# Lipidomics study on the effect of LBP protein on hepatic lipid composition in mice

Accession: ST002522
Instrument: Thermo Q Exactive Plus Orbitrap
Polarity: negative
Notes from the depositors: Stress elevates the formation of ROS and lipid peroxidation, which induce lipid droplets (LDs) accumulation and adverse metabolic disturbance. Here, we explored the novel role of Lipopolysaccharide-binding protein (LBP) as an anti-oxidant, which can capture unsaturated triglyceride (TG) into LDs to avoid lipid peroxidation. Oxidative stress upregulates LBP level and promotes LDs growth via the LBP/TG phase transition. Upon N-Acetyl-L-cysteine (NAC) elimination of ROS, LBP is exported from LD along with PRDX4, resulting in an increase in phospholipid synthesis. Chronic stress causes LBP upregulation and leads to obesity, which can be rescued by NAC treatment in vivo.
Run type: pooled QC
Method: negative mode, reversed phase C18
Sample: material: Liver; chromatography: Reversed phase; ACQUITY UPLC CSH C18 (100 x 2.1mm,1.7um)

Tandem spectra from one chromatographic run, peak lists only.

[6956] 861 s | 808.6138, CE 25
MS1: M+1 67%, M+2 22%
99.9246 3
100.9325 12
115.9197 100
158.9746 86

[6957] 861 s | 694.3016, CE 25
237.2221 3
263.2374 5
366.3721 3
392.3904 14
618.6183 6
648.6307 100

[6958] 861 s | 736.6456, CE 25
87.0077 100
110.9382 3
301.2009 5
301.2379 5

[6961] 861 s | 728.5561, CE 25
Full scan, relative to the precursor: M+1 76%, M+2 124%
78.9177 100

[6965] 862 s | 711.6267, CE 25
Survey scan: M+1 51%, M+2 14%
100.0621 46
229.1663 100
379.9585 58
524.6397 58
577.8190 57

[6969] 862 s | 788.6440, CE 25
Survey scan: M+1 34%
95.0130 4
96.9589 17
110.9372 4
112.9843 6
139.0062 100
168.0458 5
281.2477 11
283.2658 6
301.2002 7
301.2354 8
327.2321 9
419.2563 6
437.1889 3
701.5087 4

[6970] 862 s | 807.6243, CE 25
98.9382 11
113.9252 100
115.9195 10
156.9800 81
159.8931 35
179.1019 9
255.2314 11
301.2061 19
301.2386 12

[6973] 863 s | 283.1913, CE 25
102.8635 10
152.9187 10
182.0680 8
185.8350 9
204.8385 9
221.1908 15
265.1819 11
283.1939 100

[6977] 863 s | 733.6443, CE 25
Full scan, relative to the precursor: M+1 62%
77.8900 5
80.9153 5
82.9530 7
83.0238 15
84.0079 100
162.0901 4
301.2381 6
392.3895 9
464.7726 5
648.6315 41
698.8854 4

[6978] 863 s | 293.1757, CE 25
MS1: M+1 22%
193.1589 14
220.1467 19
221.1543 71
236.1051 100
236.1328 3
249.1858 9
293.1774 51

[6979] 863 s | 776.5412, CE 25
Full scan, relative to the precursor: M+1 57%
126.9040 100

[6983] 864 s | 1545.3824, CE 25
78.9578 55
91.0210 50
144.9007 26
149.0080 23
152.9952 53
157.6372 21
165.0398 92
176.7181 21
223.0275 100
224.0279 24
279.2323 87
280.2368 40
301.2139 27
327.2348 24
415.2227 50
610.2872 23
744.4748 30
763.0772 23
1011.0882 26

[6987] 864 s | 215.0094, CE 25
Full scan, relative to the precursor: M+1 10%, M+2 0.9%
214.9598 1
214.9706 1
215.0093 100
215.0486 1
215.0577 1
215.1278 1

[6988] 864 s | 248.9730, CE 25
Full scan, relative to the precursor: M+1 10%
112.9846 7
154.9728 1
248.9729 100

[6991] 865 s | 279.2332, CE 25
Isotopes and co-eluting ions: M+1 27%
205.1979 3
279.2328 100

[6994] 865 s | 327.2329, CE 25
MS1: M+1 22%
75.0079 30
283.2431 100
305.2937 24

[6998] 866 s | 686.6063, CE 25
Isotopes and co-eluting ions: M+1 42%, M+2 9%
162.1236 32
175.1116 39
301.2080 73
301.2414 48
305.0996 34
376.2036 38
434.2321 43
686.6095 100

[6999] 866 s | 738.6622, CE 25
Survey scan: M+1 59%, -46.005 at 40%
87.0078 6
89.0233 100
249.7547 4
255.2332 14
301.2092 13
303.2329 36
696.1893 4

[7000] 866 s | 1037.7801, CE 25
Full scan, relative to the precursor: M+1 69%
164.9422 3
225.0359 3
279.2329 89
281.2484 100
281.2845 3
283.2644 20
301.2321 6
307.2652 4
343.7028 3
509.9505 4
513.7554 3
542.2956 3
619.5630 3
791.3043 3
1037.7810 54

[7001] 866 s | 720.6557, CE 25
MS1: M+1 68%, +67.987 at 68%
110.9339 7
152.9963 5
301.2053 12
467.3175 7
674.6428 100

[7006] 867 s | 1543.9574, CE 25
78.9579 34
79.0387 9
84.8122 9
90.7390 9
98.2715 15
109.6322 10
120.4722 9
139.7236 8
141.9136 9
152.9952 51
279.2326 100
280.2361 28
301.2379 33
327.2348 9
364.0496 12
415.2262 28
433.2377 18
743.4650 27
744.4662 24
814.2515 10
899.6473 11

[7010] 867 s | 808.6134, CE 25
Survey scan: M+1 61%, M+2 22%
99.9249 3
100.9325 9
115.9197 100
158.9746 77

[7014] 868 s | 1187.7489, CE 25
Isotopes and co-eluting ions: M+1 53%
78.9578 25
110.9356 12
110.9446 11
152.9953 100
223.0084 14
228.9009 10
279.2335 41
280.2346 15
281.2503 18
301.2242 38
350.7924 11
365.7679 11
415.2247 32
416.2234 16
433.2353 34
546.1132 12
695.4669 16
697.4810 25
700.4778 12
1044.6013 12
1187.7515 53

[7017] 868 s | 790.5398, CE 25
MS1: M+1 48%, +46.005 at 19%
120.0119 10
153.8488 11
221.8673 10
283.2369 21
283.2644 44
324.9499 12
327.2327 100
744.5706 13
790.5333 59

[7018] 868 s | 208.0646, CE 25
144.9068 2
164.1074 3
208.0643 100

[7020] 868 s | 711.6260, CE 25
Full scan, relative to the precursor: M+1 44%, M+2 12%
99.0840 37
106.1344 41
214.0295 42
301.2147 100
357.8206 41
372.8434 50
401.2412 53

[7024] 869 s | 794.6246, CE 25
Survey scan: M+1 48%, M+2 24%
115.9194 6
144.9903 8
156.8727 3
166.8106 4
219.0652 7
283.2615 4
301.2152 4
303.2321 11
380.2872 3
385.9532 3
695.5002 4
748.5392 4
764.5750 13
779.5986 100
794.6271 53

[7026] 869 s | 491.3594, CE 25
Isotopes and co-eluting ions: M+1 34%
76.9784 100
108.0911 78
130.1103 87
168.0528 96
250.2729 100

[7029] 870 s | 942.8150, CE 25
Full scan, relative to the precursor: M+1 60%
142.9163 50
144.9019 55
236.1044 100
373.4195 52
457.9669 50
649.0461 46
674.0732 55
679.3312 49
851.3290 49

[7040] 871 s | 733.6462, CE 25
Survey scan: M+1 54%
84.0087 92
235.1061 79
237.1020 100
241.8247 83
285.0200 79
323.7655 82
328.3546 83
414.3231 82
513.2808 93
630.8196 92
687.2078 96
691.8728 100

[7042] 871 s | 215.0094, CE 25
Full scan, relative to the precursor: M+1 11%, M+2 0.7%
214.9604 1
214.9700 1
215.0092 100
215.0477 1
215.0588 1
215.1274 1

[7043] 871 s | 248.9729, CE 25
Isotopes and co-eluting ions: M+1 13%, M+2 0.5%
112.9846 15
154.9728 3
248.9729 100

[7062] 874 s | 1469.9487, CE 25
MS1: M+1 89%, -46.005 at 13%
78.9578 21
149.8209 10
152.9952 36
220.0928 11
279.2329 100
415.2250 32
695.4714 15
1394.1364 12
1469.9303 28

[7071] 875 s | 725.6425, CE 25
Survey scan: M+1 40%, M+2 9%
81.0207 21
95.0891 15
276.2362 18
301.2327 100
302.1424 17
302.1805 22
445.4077 19
601.5629 20
723.9326 20

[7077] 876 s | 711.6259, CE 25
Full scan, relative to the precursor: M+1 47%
93.8588 13
229.1566 16
229.1802 16
260.1027 14
296.1222 13
301.2102 14
665.6614 100

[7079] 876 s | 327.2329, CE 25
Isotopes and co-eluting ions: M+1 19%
75.0076 24
89.9470 15
220.8810 14
269.2189 15
283.2424 52
301.2322 41
327.2292 100

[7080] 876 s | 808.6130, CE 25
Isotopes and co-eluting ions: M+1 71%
77.1045 9
100.9326 9
113.9247 8
115.9197 100
154.1477 8
158.9746 74
168.0557 8
301.2336 26

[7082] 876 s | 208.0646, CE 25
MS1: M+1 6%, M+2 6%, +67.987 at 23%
104.8732 1
150.9595 1
163.9861 2
164.1073 4
208.0643 100

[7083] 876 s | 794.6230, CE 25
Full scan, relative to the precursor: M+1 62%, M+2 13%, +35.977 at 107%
93.9624 4
205.0710 5
230.8805 6
283.2645 6
303.2332 16
311.2955 5
420.1334 4
431.8036 5
471.1049 4
764.5811 11
779.5989 100
794.6252 64

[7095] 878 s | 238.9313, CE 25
102.9558 100
112.9846 12
151.1120 9
154.0624 9
195.1014 9
195.1387 43
197.2429 9
223.0280 15

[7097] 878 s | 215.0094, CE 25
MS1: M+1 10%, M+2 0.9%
214.9608 1
215.0092 100
215.0481 1
215.0582 1
215.1275 1

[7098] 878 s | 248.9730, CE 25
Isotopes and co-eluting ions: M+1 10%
112.9846 10
154.9730 1
248.9729 100

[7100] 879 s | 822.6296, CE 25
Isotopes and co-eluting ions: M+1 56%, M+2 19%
100.9327 8
104.8813 4
115.9197 100
158.9746 80
240.9469 4
301.2129 7
301.2451 5
356.9486 4
380.6514 4
470.2851 4
471.7531 4
617.2103 4

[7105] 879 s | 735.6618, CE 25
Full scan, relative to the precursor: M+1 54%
84.0080 100
122.8419 23
145.1317 22
245.2861 23
301.2020 29
301.2356 49
423.0138 23
650.6457 78
689.6570 31
700.7889 23

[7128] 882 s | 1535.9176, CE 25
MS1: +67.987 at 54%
87.6541 22
98.2682 22
99.5014 20
111.6511 21
122.2656 20
150.2600 24
201.1326 23
231.3235 28
279.2328 60
623.8449 22
1468.9297 100

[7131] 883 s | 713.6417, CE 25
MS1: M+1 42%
81.1004 38
120.8512 31
122.8746 32
301.2183 100

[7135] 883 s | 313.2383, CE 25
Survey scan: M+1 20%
75.0075 100
255.2311 31
269.2120 14
301.2117 9
313.2386 56

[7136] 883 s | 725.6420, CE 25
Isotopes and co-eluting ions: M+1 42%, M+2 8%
91.0525 52
127.1648 49
301.2023 93
301.2390 100
315.9443 54
398.7268 52
513.1106 54

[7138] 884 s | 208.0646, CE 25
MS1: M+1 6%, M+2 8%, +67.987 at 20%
164.1071 2
176.8589 3
208.0643 100

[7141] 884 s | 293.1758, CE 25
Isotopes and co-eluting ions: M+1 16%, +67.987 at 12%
193.1591 13
208.0643 7
220.1464 17
221.1293 3
221.1543 73
229.1021 4
236.1051 100
236.1330 4
249.1859 8
293.1779 56

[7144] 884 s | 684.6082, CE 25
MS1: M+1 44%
168.0454 69
197.2323 72
229.9889 100
333.0334 77
337.0427 78

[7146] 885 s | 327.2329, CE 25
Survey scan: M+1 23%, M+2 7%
75.0077 28
80.0124 14
110.8596 14
283.2426 64
301.2124 44
327.2288 100

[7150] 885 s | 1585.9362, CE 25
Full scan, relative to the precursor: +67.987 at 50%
78.6676 11
85.2718 12
98.2673 15
144.8916 9
152.9950 20
279.2326 91
280.2349 26
415.2253 14
438.2464 10
627.9008 13
853.4316 12
854.4493 19
902.4307 15
1518.9552 100

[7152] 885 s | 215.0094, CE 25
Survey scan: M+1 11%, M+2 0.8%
214.9598 1
215.0092 100
215.0480 1
215.0573 1
215.1273 1

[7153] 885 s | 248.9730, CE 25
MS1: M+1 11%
112.9846 5
154.9729 1
248.9729 100

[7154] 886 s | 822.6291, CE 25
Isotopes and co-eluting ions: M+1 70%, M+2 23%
100.9326 7
115.9197 100
158.9746 73

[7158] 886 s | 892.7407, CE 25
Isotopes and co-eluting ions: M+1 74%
99.0167 12
283.2409 28
301.2405 29
327.2323 100
357.3194 14
432.4406 16
630.8364 14

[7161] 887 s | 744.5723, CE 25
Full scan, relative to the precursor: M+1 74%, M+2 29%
78.9177 14
80.9156 100
129.0113 5
255.2325 5
281.2498 17

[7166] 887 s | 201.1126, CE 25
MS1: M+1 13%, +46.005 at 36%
110.9358 4
115.9197 4
121.0641 4
139.0755 8
139.1119 24
157.0859 9
158.8921 15
183.0654 7
183.1007 18
201.1126 100

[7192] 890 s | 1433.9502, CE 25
78.9577 32
103.0304 13
130.8792 13
152.9948 59
265.2160 43
266.2186 13
279.2323 100
280.2340 25
311.8813 16
339.1768 17
415.2248 38
416.2285 17
444.2390 14
638.7135 16
681.4464 18
695.4636 24
696.4711 22

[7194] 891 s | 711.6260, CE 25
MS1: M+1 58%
88.7038 30
144.9026 35
202.7409 31
301.2247 39
665.6529 100

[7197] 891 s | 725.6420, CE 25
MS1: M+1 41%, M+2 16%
110.0151 30
120.0300 30
165.0934 35
204.8244 35
301.2128 100
361.0547 35
592.2693 44

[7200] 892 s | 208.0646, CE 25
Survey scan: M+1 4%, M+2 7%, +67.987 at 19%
123.0104 2
163.9848 2
164.1079 3
176.8579 1
208.0642 100
